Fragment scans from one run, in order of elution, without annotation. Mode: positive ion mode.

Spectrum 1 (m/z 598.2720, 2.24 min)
mz;Int.
598.2723;3630
515.2203;3576
511.2508;3303
430.2288;3066
414.1990;3437
301.1544;1257
245.1292;2379
244.1278;9999
227.1047;1243
187.0679;2090
171.0738;1831
159.0748;4545
147.0770;1532
141.0642;1554

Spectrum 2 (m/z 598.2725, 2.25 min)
mz;Int.
598.2756;1566
515.2241;3122
511.2481;2231
430.2314;2025
414.1980;3447
301.1506;986
245.1328;1643
244.1289;9999
240.1345;889
189.0876;847
187.0717;1760
159.0761;3379
147.0740;1782
141.0654;1615

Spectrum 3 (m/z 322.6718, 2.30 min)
mz;Int.
304.1611;1446
300.1194;909
269.1245;1472
187.0712;2341
175.1183;7563
171.0762;3444
159.0767;1830
158.0923;2783
144.1191;746
143.1171;9999
143.0812;2829
141.0657;1012
116.0707;1105
115.0841;749

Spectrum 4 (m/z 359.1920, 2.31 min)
mz;Int.
211.1077;543
190.0892;713
189.0868;9999
183.1496;1239
175.1159;363
143.1181;1249
136.0747;617
129.1041;651
110.0709;787

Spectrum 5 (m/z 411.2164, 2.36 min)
mz;Int.
368.2047;2314
351.1787;702
340.2047;1048
311.1821;2018
244.1272;1146
233.1318;851
228.1347;1324
219.1359;864
188.1098;792
187.1070;9999
171.0737;1084
155.0815;1130
139.0862;758
127.0858;1694

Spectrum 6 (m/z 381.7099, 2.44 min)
mz;Int.
367.2099;498
292.1273;739
240.1338;1970
240.1015;662
239.1491;1593
239.1130;772
215.1379;3718
181.0958;2162
147.0435;1197
137.0779;573
136.0751;9999
129.1015;3020
119.0478;780
110.0718;489

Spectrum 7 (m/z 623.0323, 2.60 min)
mz;Int.
623.0312;9999
559.0211;574
558.0150;3090
541.0096;1206
540.0056;8952
477.9892;3725
475.9932;2047
457.9843;765
455.9856;1935
415.9718;1173
413.9735;1516
393.9706;2183
351.9578;721
331.9521;1281

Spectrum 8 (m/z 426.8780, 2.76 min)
mz;Int.
416.2263;9999
399.2003;4943
384.2027;2257
329.1562;4257
268.1287;2195
242.1144;3596
187.1072;4182
175.1162;4377
171.0767;6889
155.0813;2829
147.0743;2912
143.0817;4663
127.0864;2456
110.0708;4919

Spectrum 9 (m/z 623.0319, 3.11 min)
mz;Int.
623.0317;9999
558.0178;3558
541.0102;1513
540.0062;9815
477.9901;4344
475.9940;2408
457.9824;705
455.9865;2043
415.9710;1656
413.9751;1360
393.9692;2347
351.9575;792
331.9531;1052
287.9484;621

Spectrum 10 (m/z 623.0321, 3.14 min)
mz;Int.
623.0327;9999
558.0163;2927
541.0081;928
540.0047;9275
477.9879;3854
475.9942;1910
457.9789;575
455.9875;1944
415.9727;1542
413.9746;1059
393.9699;1846
333.9479;523
331.9541;1035
289.9417;642

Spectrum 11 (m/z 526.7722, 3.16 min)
mz;Int.
379.2101;556
361.1990;1086
341.2178;3073
286.1381;625
251.1499;1680
244.1639;1064
240.1343;1205
239.1459;669
223.1541;3357
204.1060;1367
203.1020;9999
178.1354;1011
166.0508;547
110.0715;2676

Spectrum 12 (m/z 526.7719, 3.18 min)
mz;Int.
379.2068;731
361.1969;911
342.2217;511
341.2205;2407
251.1487;1514
244.1631;1012
240.1294;568
239.1470;677
223.1559;2876
204.1050;952
203.1013;9999
187.1063;503
166.0516;583
110.0721;1826

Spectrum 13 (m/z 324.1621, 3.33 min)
mz;Int.
273.1364;1115
272.1344;9999
271.1487;535
255.1077;542
231.1212;359
229.1525;814
213.0860;1066
200.1495;897
183.1477;655
183.1225;377
178.0886;514
129.1009;347
120.0805;394
112.0868;507

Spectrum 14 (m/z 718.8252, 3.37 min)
mz;Int.
718.8242;5585
681.3246;1929
655.8015;2968
655.2942;7265
654.7958;9999
628.2734;1232
511.2528;1515
428.1706;1404
415.1442;2272
414.1989;1741
300.1186;3264
244.1284;3840
171.0761;2088
155.0806;1103

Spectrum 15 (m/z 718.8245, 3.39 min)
mz;Int.
718.8270;4777
681.3193;1693
655.7999;2367
655.2971;5873
654.7969;9999
628.2718;867
511.2509;999
428.1783;1053
415.1460;1747
414.1960;1549
300.1165;2602
244.1294;2257
171.0747;1555
127.0870;825

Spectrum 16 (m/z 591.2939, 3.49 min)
mz;Int.
591.2966;4187
425.2174;834
424.7168;1854
411.7273;816
379.2069;922
361.1978;1229
333.1471;1510
332.1449;9999
251.1491;2705
235.0928;2749
223.1550;4255
185.0915;2929
157.0959;1195
110.0711;2062

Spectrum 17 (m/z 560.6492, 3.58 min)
mz;Int.
499.9446;485
499.6093;1021
499.2745;1078
373.2064;639
244.1286;560
231.0967;536
226.1537;707
218.1197;1256
217.1174;9999
199.1074;588
185.1272;1113
171.0759;483
157.1327;4672
129.1015;1058

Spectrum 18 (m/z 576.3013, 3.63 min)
mz;Int.
576.3002;1288
573.3124;1222
500.2357;901
419.7181;1166
405.7215;637
363.1766;2337
315.1681;1864
314.1700;9999
266.1232;1972
244.1284;944
235.1175;1437
217.1177;4443
155.0874;606
110.0707;584

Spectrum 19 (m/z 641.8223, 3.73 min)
mz;Int.
641.8230;1345
573.3125;815
485.7404;579
485.2409;884
471.2353;565
397.1643;1439
380.6729;508
380.1704;1203
363.1769;992
315.1726;1717
314.1701;9999
269.1059;1821
235.1191;675
217.1175;3274

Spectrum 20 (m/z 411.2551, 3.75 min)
mz;Int.
244.1371;438
227.1133;895
214.1258;1095
213.1226;9999
203.1019;803
185.1650;301
171.1484;820
136.0751;369
129.1016;411
116.0701;1198

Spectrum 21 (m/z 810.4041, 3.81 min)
mz;Int.
810.4030;3586
642.2991;654
641.2971;3235
640.2938;9999
567.2924;1256
527.2478;725
471.2260;1805
470.2241;7904
438.1983;1208
410.2384;809
373.1711;1307
268.1284;835
244.1274;875
171.0758;1395

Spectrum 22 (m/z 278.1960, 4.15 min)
mz;Int.
256.1656;2741
254.1489;1041
231.1122;942
230.1566;1135
229.1537;9999
228.1697;2727
210.1589;1755
188.0698;1008
183.1485;1266
136.0749;666
130.1055;698
129.1019;7558
120.0800;2086
110.0698;539

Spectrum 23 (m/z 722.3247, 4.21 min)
mz;Int.
722.3270;1086
612.3062;889
498.2741;1355
497.2705;7514
496.7627;1494
482.2798;1930
481.2766;9999
456.2434;875
453.2802;1730
428.2137;3811
382.2079;2505
254.1479;2282
244.1281;6264
172.1072;991

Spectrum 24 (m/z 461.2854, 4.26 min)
mz;Int.
330.1902;486
252.1509;717
251.1491;5327
234.1225;310
224.1564;967
223.1543;9999
211.1423;576
206.1284;741
183.1481;1094
178.1329;3081
138.0650;431
136.0756;386
110.0708;5527

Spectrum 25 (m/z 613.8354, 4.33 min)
mz;Int.
514.2877;2497
507.7816;2318
507.2800;4128
496.2755;2561
397.2073;3701
383.1920;2588
369.2119;1921
342.2115;2021
284.1230;6235
271.1398;2057
229.1540;1971
214.1179;3047
186.1227;9999
155.0804;1727

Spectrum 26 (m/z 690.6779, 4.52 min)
mz;Int.
673.3417;1487
429.2151;2593
428.2130;9999
427.2544;1575
426.7519;1885
341.1802;2027
331.1608;3784
323.1707;2776
244.1286;1794
235.1439;1825
229.1539;1813
226.1190;1710
212.1392;1597
120.0809;1991

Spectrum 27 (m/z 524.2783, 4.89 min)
mz;Int.
508.2412;1059
472.2920;1147
455.2644;2666
427.2696;873
425.7103;1495
425.2095;3193
376.6825;1431
342.1807;1705
263.1381;1178
246.1167;1233
245.1129;9999
217.1318;1461
199.1438;2282
171.1480;5698

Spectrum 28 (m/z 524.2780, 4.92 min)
mz;Int.
455.2650;2702
348.2006;2145
342.1812;2995
263.1376;2057
245.1135;9999
235.1432;3816
229.1561;3686
227.1017;2043
199.1432;2595
197.1270;2527
171.1494;4455
136.0751;4982
120.0792;2239
116.0691;2307

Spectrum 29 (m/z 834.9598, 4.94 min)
mz;Int.
834.9597;9999
730.3771;2092
689.3980;1273
625.3784;2081
624.8781;3142
617.2929;1294
422.1722;1671
421.1709;7172
293.1303;1205
292.1273;7792
275.1011;1214
229.1536;7382
181.0964;1693
136.0749;2539

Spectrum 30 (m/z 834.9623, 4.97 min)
mz;Int.
834.9624;3598
730.3735;1907
430.2080;1831
428.2131;2043
422.1712;1792
421.1707;6664
378.1816;1354
377.1784;3081
292.1274;6962
244.1281;2254
230.1109;2278
229.1534;9999
181.0962;2827
136.0741;2815

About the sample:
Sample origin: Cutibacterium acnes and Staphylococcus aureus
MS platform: maXis
Strain: KPA171202 and JE2
Method: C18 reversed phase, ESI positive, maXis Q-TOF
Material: culture supernatant XAD16 extract
Medium: BHI liquid medium
Treatment: coculture
Setting: anaerobic culture
Study: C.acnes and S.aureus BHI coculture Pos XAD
